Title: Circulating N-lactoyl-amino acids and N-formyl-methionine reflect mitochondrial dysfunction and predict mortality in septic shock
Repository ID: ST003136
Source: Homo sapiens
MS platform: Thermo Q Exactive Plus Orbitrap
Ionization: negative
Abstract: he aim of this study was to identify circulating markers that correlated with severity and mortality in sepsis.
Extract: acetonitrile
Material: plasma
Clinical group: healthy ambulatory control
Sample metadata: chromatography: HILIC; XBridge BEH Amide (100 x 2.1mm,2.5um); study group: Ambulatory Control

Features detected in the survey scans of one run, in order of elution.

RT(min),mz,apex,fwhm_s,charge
4.26,121.944,1.5e5,24,-
4.26,170.080,1.5e5,6,-
4.26,186.077,1.4e5,6,-
4.26,283.164,1.3e5,5,-
4.26,223.098,1.3e5,7,-
4.26,115.921,1.3e5,7,-
4.26,329.923,9.9e4,5,-
4.26,214.077,9.7e4,7,-
4.26,229.049,7.4e4,5,-
4.26,245.111,7.0e4,5,-
4.26,167.837,6.4e4,4,-
4.26,209.934,6.4e4,7,-
4.26,324.763,6.3e4,7,-
4.26,386.716,6.0e4,8,-
4.26,198.955,5.9e4,7,-
4.26,137.024,5.0e4,25,-
4.26,500.635,5.0e4,6,-
4.26,187.019,4.6e4,7,-
4.26,228.065,4.6e4,5,-
4.26,173.004,4.5e4,8,-
4.26,113.061,4.4e4,11,-
4.26,419.229,4.3e4,6,-
4.28,541.266,4.5e5,6,1
4.28,233.078,2.0e5,7,-
4.28,143.046,1.3e5,8,-
4.28,172.958,1.1e5,12,-
4.28,119.045,6.9e4,11,-
4.28,226.076,6.1e4,6,-
4.28,417.214,6.0e4,5,-
4.30,91.051,4.1e5,6,-
4.30,306.058,2.2e5,5,-
4.30,253.108,2.0e5,6,-
4.30,103.015,1.7e5,5,-
4.30,296.074,9.9e4,6,-
4.30,172.062,8.6e4,5,-
4.30,195.906,7.2e4,23,-
4.30,239.129,7.1e4,6,-
4.30,99.958,6.4e4,17,-
4.30,132.921,4.5e4,27,-
4.30,115.004,3.5e4,48,-
4.32,197.808,4.5e5,5,-
4.32,97.041,4.2e5,62,-
4.32,153.031,4.2e5,7,1
4.32,301.021,3.3e5,7,-
4.32,327.024,1.5e5,6,-
4.32,271.155,1.2e5,6,-
4.32,303.018,9.6e4,7,-
4.32,220.976,8.1e4,6,-
4.32,329.021,7.2e4,5,-
4.32,265.044,6.7e4,5,-
4.32,358.980,5.4e4,5,-
4.32,244.060,5.4e4,6,-
4.32,328.040,4.3e4,8,-
4.34,427.086,2.1e5,6,-
4.34,356.892,1.4e5,11,-
4.34,358.889,1.3e5,12,-
4.34,384.080,1.1e5,5,-
4.34,112.999,1.0e5,30,-
4.34,261.125,9.3e4,6,-
4.34,416.848,7.9e4,11,-
4.34,162.059,5.6e4,6,-
4.34,372.866,4.2e4,7,-
4.34,316.905,3.5e4,7,-
4.34,284.268,3.5e4,30,-
4.34,418.845,3.3e4,10,-
4.36,139.026,5.3e5,10,-
4.36,254.080,3.4e5,7,-
4.36,96.021,3.2e5,10,-
4.36,184.013,3.2e5,10,-
4.36,298.933,3.1e5,11,-
4.36,97.005,3.0e5,10,-
4.36,367.039,2.5e5,7,-
4.36,300.930,2.0e5,11,-
4.36,446.980,2.0e5,6,-
4.36,175.018,1.9e5,6,-
4.36,256.077,9.3e4,9,-
4.36,449.068,7.1e4,5,-
4.36,204.998,6.7e4,7,-
4.36,184.073,6.5e4,5,-
4.36,200.104,4.9e4,11,-
4.36,404.995,4.5e4,5,-
4.36,197.969,4.3e4,5,-
4.36,360.886,3.9e4,9,-
4.36,562.897,3.6e4,5,-
4.36,256.949,3.5e4,7,-
4.38,389.022,5.2e5,7,1
4.38,124.002,2.3e5,44,-
4.38,220.063,2.2e5,9,-
4.38,217.053,2.2e5,9,-
4.38,267.994,1.2e5,10,-
4.38,504.939,1.1e5,6,-
4.38,218.997,8.5e4,6,-
4.38,300.952,7.8e4,5,-
4.38,448.977,7.4e4,6,-
4.38,244.083,6.9e4,7,-
4.38,506.936,6.3e4,6,-
4.38,281.099,6.3e4,5,-
4.38,324.034,5.9e4,5,-
4.38,219.066,5.8e4,7,-
4.38,216.056,5.8e4,10,-
4.38,322.978,5.3e4,10,-
4.38,265.019,5.2e4,7,-
4.38,122.000,5.0e4,13,-
4.38,148.040,4.9e4,28,-
4.38,374.863,4.0e4,9,-
4.38,322.077,3.9e4,6,-
4.38,380.937,3.8e4,5,-
4.40,146.046,4.8e5,7,-
4.40,237.113,1.4e5,7,-
4.40,247.063,7.7e4,6,-
4.40,125.036,3.9e4,43,-
4.40,223.009,3.8e4,12,-
4.42,149.046,7.3e5,8,1
4.42,216.088,2.6e5,5,-
4.42,138.023,2.4e5,6,-
4.42,219.078,2.3e5,6,-
4.42,415.198,1.4e5,7,-
4.42,176.994,1.0e5,7,-
4.42,381.014,1.0e5,5,-
4.42,144.030,7.5e4,6,-
4.42,303.073,5.9e4,5,-
4.42,269.140,5.6e4,8,-
4.42,221.077,5.5e4,6,-
4.42,183.100,3.4e4,8,-
4.42,154.062,3.1e4,7,-
4.44,208.935,4.8e5,13,-
4.44,212.091,4.5e5,6,1
4.44,197.808,3.0e5,5,-
4.44,195.811,2.5e5,5,-
4.44,199.805,1.6e5,5,-
4.44,188.046,1.5e5,7,-
4.44,170.080,1.3e5,7,-
4.44,267.124,1.1e5,5,-
4.44,330.919,1.1e5,6,-
4.44,157.037,1.1e5,15,-
4.44,150.023,1.0e5,5,-
4.44,250.982,8.9e4,8,-
4.44,233.026,8.5e4,6,-
4.44,195.064,7.8e4,5,-
4.44,156.067,7.2e4,8,-
4.44,283.164,6.4e4,5,-
4.44,114.031,5.6e4,13,-
4.44,312.909,5.1e4,5,-
4.44,228.065,4.3e4,6,-
4.44,134.865,3.9e4,19,-
4.44,214.070,3.7e4,6,-
4.44,252.979,3.4e4,15,-
4.44,178.991,3.3e4,13,-
4.46,220.029,2.0e5,6,-
4.46,98.967,1.7e5,35,-
4.46,146.082,1.3e5,6,-
4.46,200.043,1.2e5,12,-
4.46,172.062,9.9e4,5,-
4.46,122.025,9.3e4,11,-
4.46,255.035,6.1e4,8,-
4.46,209.934,5.4e4,11,-
4.46,116.018,5.0e4,7,-
4.46,347.187,4.0e4,5,-
4.46,252.083,3.8e4,5,-
4.46,174.041,3.7e4,7,-
4.46,142.910,3.5e4,10,-
4.46,134.897,3.4e4,19,-
4.46,232.890,3.4e4,10,-
4.48,181.037,7.4e5,6,-
4.48,152.996,1.7e5,5,-
4.48,194.046,8.6e4,12,-
4.48,92.064,5.1e4,16,-
4.48,272.883,4.2e4,12,-
4.50,85.005,7.0e5,22,-
4.50,218.020,1.2e5,5,-
4.50,253.120,6.2e4,7,-
4.50,76.959,4.9e4,30,-
4.50,198.976,3.4e4,17,-
4.50,260.078,3.2e4,9,-
4.52,116.973,4.3e5,21,-
4.52,282.006,1.9e5,10,-
4.52,189.067,1.5e5,7,-
4.52,118.970,1.4e5,21,-
4.52,249.079,9.2e4,6,-
4.52,304.044,9.0e4,9,-
4.52,293.105,7.2e4,5,-
4.52,156.965,7.0e4,23,-
4.52,211.083,7.0e4,8,-
4.52,264.086,6.7e4,5,-
4.52,339.964,6.0e4,6,-
4.52,304.940,3.4e4,11,-
4.52,250.987,3.4e4,5,-
4.54,130.051,6.4e5,6,1
4.54,74.025,6.1e5,6,-
4.54,144.067,5.9e5,6,1
4.54,73.030,4.5e5,22,-
4.54,283.079,3.5e5,9,-
4.54,146.966,2.6e5,12,-
4.54,93.046,2.3e5,7,-
4.54,252.089,8.2e4,6,-
4.54,175.991,6.1e4,5,-
4.54,220.083,5.6e4,15,-
4.54,215.129,4.2e4,11,-
4.54,233.057,4.2e4,11,-
4.54,215.002,3.2e4,5,-
4.56,77.021,6.9e5,6,-
4.56,260.024,4.6e5,10,1
4.56,206.002,4.2e5,7,-
4.56,150.040,3.7e5,9,-
4.56,142.051,3.3e5,9,-
4.56,159.011,2.8e5,5,-
4.56,199.059,2.6e5,12,-
4.56,279.089,2.1e5,6,-
4.56,156.053,1.8e5,13,-
4.56,173.994,1.8e5,5,-
4.56,230.047,1.7e5,9,-
4.56,146.046,1.6e5,9,-
4.56,161.023,1.4e5,4,-
4.56,208.000,1.3e5,7,-
4.56,100.041,1.2e5,10,-
4.56,188.036,1.2e5,10,-
4.56,233.021,1.1e5,7,-
4.56,235.063,1.0e5,5,-
4.56,215.104,1.0e5,11,-
4.56,239.093,9.9e4,6,-
4.56,176.036,9.3e4,6,-
4.56,278.093,6.7e4,5,-
4.56,223.020,6.4e4,22,-
4.56,300.112,6.2e4,9,-
4.56,155.046,5.9e4,11,-
4.56,172.030,4.5e4,5,-
4.56,198.038,4.2e4,5,-
4.56,176.057,3.1e4,10,-
4.58,145.014,2.3e5,13,-
4.58,82.030,1.7e5,10,-
4.58,173.026,1.6e5,6,-
4.58,203.037,1.3e5,5,-
4.58,285.094,1.3e5,5,-
4.58,311.062,9.6e4,5,-
4.58,201.989,8.8e4,6,-
4.58,120.997,8.3e4,7,-
4.58,319.077,8.1e4,7,-
4.58,365.120,5.4e4,6,-
4.58,175.039,5.0e4,5,-
4.58,340.125,3.8e4,5,-
4.58,322.009,3.8e4,6,-
4.58,179.997,3.6e4,5,-
4.58,141.023,3.5e4,6,-
4.58,305.023,3.4e4,11,-
4.58,270.039,3.3e4,5,-
4.58,198.090,3.2e4,14,-
4.60,222.098,2.6e5,7,-
4.60,208.966,1.2e5,5,-
4.60,235.985,9.8e4,5,-
4.60,372.097,5.6e4,7,-
4.60,259.013,5.3e4,5,-
4.60,141.011,3.3e4,20,-
4.62,255.088,5.5e5,5,1
4.62,132.030,1.5e5,8,-
4.62,171.041,1.2e5,7,-
4.62,147.066,7.1e4,6,-
4.62,371.149,6.7e4,5,-
4.62,280.979,4.3e4,16,-
4.62,324.094,3.8e4,6,-
4.62,152.007,3.4e4,6,-
4.62,211.002,3.3e4,10,-
4.62,328.984,3.0e4,7,-
4.64,328.107,5.3e5,5,-
4.64,99.007,3.7e5,17,-
4.64,326.125,1.9e5,8,1
4.64,181.010,1.8e5,16,-
4.64,157.025,1.8e5,5,-
4.64,132.997,1.8e5,8,-
4.64,119.017,1.6e5,95,1
4.64,369.134,1.6e5,9,-
4.64,332.145,1.5e5,7,-
4.64,113.036,1.5e5,7,-
4.64,94.981,1.5e5,34,-
4.64,74.962,1.2e5,29,-
4.64,173.057,1.1e5,11,-
4.64,100.986,9.0e4,15,-
4.64,331.071,8.2e4,6,-
4.64,246.981,8.1e4,10,-
4.64,222.937,6.9e4,16,-
4.64,145.062,6.7e4,6,-
4.64,365.135,5.2e4,7,-
4.64,182.989,4.1e4,12,-
4.64,173.082,4.0e4,24,-
4.64,263.013,3.8e4,16,-
4.64,187.109,3.5e4,12,-
4.64,204.971,3.4e4,13,-
4.66,103.004,6.3e5,28,-
4.66,102.056,1.8e5,7,-
4.66,152.048,1.5e5,6,-
4.66,197.808,1.2e5,8,-
4.66,141.067,9.0e4,6,-
4.66,195.811,8.9e4,8,-
4.66,198.114,8.2e4,5,-
4.66,199.805,6.3e4,10,-
4.66,197.082,5.7e4,7,-
4.66,178.072,5.5e4,6,-
4.66,154.045,5.3e4,5,-
4.66,202.109,4.2e4,5,-
4.66,118.952,4.0e4,17,-
4.66,154.062,4.0e4,7,-
4.66,217.119,3.8e4,5,-
4.66,159.078,3.1e4,5,-
4.68,96.021,7.4e5,4,-
4.68,213.113,1.3e5,7,-
4.70,239.991,7.4e5,12,-
4.70,209.057,7.2e5,6,1
4.70,204.014,5.6e5,7,1
4.70,241.988,2.1e5,12,-
4.70,111.031,1.6e5,6,-
4.70,245.034,1.5e5,5,-
4.70,266.014,1.1e5,6,-
4.70,286.017,9.5e4,7,-
4.70,321.994,7.6e4,6,-
4.70,261.973,6.6e4,6,-
4.70,346.038,6.0e4,6,-
4.70,297.949,5.5e4,12,-
4.70,299.946,3.8e4,11,-
4.70,368.020,3.4e4,6,-
4.72,226.058,2.0e5,8,-
4.72,504.133,1.8e5,5,-
4.72,469.057,1.1e5,5,-
4.72,283.078,9.9e4,7,-
4.72,244.006,5.8e4,8,-
4.72,199.171,5.4e4,50,-
4.74,142.087,1.8e5,7,-
4.74,181.948,1.5e5,15,-
4.74,403.122,1.0e5,6,-
4.74,447.009,6.8e4,9,-
4.74,181.997,6.5e4,9,-
4.74,409.035,6.3e4,8,-
4.74,472.031,4.7e4,6,-
4.74,199.098,4.5e4,6,-
4.74,201.113,4.2e4,7,-
4.74,350.969,3.6e4,14,-
4.74,294.994,3.4e4,6,-
4.76,222.135,5.3e5,11,1
4.76,122.000,2.8e5,8,-
4.76,673.192,2.7e5,7,1
4.76,322.065,2.4e5,9,-
4.76,214.102,2.3e5,6,-
4.76,305.039,1.4e5,6,-
4.76,194.906,1.3e5,17,-
4.76,106.044,6.4e4,6,-
4.76,460.986,4.6e4,8,-
4.76,526.130,4.1e4,7,-
4.76,123.902,3.6e4,9,-
4.78,385.088,5.9e5,7,1
4.78,262.070,4.6e5,8,1
4.78,403.027,3.4e5,8,1
4.78,111.031,3.2e5,8,-
4.78,112.015,3.2e5,11,-
4.78,797.096,2.2e5,7,1
4.78,140.023,1.9e5,9,-
4.78,608.049,1.8e5,8,1
4.78,166.003,1.8e5,8,-
4.78,163.040,1.7e5,8,-
4.78,590.110,1.5e5,7,-
4.78,383.123,1.5e5,6,-
4.78,466.206,1.2e5,4,-
4.78,343.188,1.0e5,6,-
4.78,202.049,9.9e4,7,-
4.78,181.064,9.6e4,7,-
4.78,119.050,8.7e4,6,-
4.78,208.062,7.2e4,6,-
4.78,813.070,6.1e4,6,-
4.78,319.143,5.9e4,5,-
4.78,93.035,5.9e4,7,-
4.78,107.050,5.4e4,6,-
4.78,401.062,5.3e4,7,-
4.78,344.073,5.2e4,7,-
4.78,236.002,4.6e4,5,-
4.78,199.072,4.0e4,8,-
4.78,166.013,3.7e4,8,-
4.78,213.096,3.6e4,8,-
4.80,82.954,6.5e5,5,-
4.80,360.130,2.9e5,6,-
4.80,445.012,2.4e5,9,-
4.80,238.025,1.6e5,9,-
4.80,267.010,1.6e5,11,-
4.80,283.030,1.5e5,12,-
4.80,148.041,1.1e5,12,-
4.80,217.083,8.7e4,8,-
4.80,277.074,8.6e4,11,-
4.80,443.047,8.1e4,6,-
4.80,240.022,7.3e4,7,-
4.80,281.957,6.9e4,9,-
4.80,324.073,6.4e4,11,-
4.80,541.265,5.6e4,6,-
4.80,157.051,5.5e4,16,-
4.80,467.091,5.0e4,6,-
4.80,361.008,4.7e4,13,-
4.80,338.060,4.7e4,9,-
4.80,255.965,4.0e4,11,-
4.80,650.033,3.9e4,6,-
4.80,134.061,3.6e4,6,-
4.82,524.101,3.2e5,6,-
4.82,264.035,2.6e5,13,-
4.82,196.062,1.9e5,6,-
4.82,339.056,1.5e5,15,-
4.82,136.040,1.4e5,7,-
